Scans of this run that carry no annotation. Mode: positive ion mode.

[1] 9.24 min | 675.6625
# m/z (Th), abundance
360.3522, 945
640.6271, 1000
658.6367, 44
675.6637, 218

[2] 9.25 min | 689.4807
# m/z (Th), abundance
217.0171, 62
238.9960, 82
243.1318, 82
250.1912, 67
259.0652, 328
348.3042, 197
511.3714, 278
629.2719, 79
680.6157, 1000
689.4799, 286

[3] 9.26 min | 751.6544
# m/z (Th), abundance
59.0635, 132
155.0105, 11
195.0413, 12
751.6489, 1000

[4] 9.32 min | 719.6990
# m/z (Th), abundance
59.0633, 222
60.0652, 27
62.0719, 27
207.2070, 19
281.2847, 34
604.5414, 33
621.4830, 25
640.6515, 98
641.6353, 73
719.6939, 1000

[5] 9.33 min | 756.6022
# m/z (Th), abundance
100.1099, 9
337.2401, 178
355.2526, 94
397.3009, 20
531.4866, 10
696.5829, 367
697.4973, 11
714.5626, 15
714.5989, 47
756.6076, 1000

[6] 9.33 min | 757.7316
# m/z (Th), abundance
100.1134, 216
337.2403, 116
338.2440, 105
355.2533, 84
356.2544, 83
675.5883, 66
696.5601, 80
697.5882, 285
755.1418, 42
757.7363, 1000

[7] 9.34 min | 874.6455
# m/z (Th), abundance
217.0179, 490
545.5008, 27
680.6189, 1000
874.6476, 751

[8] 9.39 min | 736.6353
# m/z (Th), abundance
179.0011, 54
431.2829, 66
437.3629, 62
449.2918, 95
465.3914, 148
491.4062, 48
493.4240, 192
701.5699, 257
719.5830, 242
736.6343, 1000

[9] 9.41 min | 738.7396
# m/z (Th), abundance
59.0631, 144
467.4128, 281
493.4269, 125
507.4453, 179
623.4984, 228
680.6332, 161
703.5734, 366
721.4938, 151
721.5730, 121
738.7348, 1000

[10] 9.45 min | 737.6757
# m/z (Th), abundance
59.0639, 130
194.9949, 94
432.2801, 198
449.2905, 162
450.2986, 188
579.5316, 85
702.5737, 1000
719.5854, 137
720.5878, 716
737.6859, 433

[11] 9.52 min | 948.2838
# m/z (Th), abundance
59.0634, 54
666.6423, 14
889.8557, 125
912.9308, 33
948.2821, 1000

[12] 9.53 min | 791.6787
# m/z (Th), abundance
59.0623, 98
59.0733, 49
159.1191, 25
393.0372, 29
545.5195, 92
606.5461, 457
650.5069, 65
650.5226, 138
731.4327, 89
791.6759, 1000

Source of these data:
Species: Mus musculus
Method: positive ion mode
Material: Retina
Health: diabetic
Genotype: db/db diabetic
Study: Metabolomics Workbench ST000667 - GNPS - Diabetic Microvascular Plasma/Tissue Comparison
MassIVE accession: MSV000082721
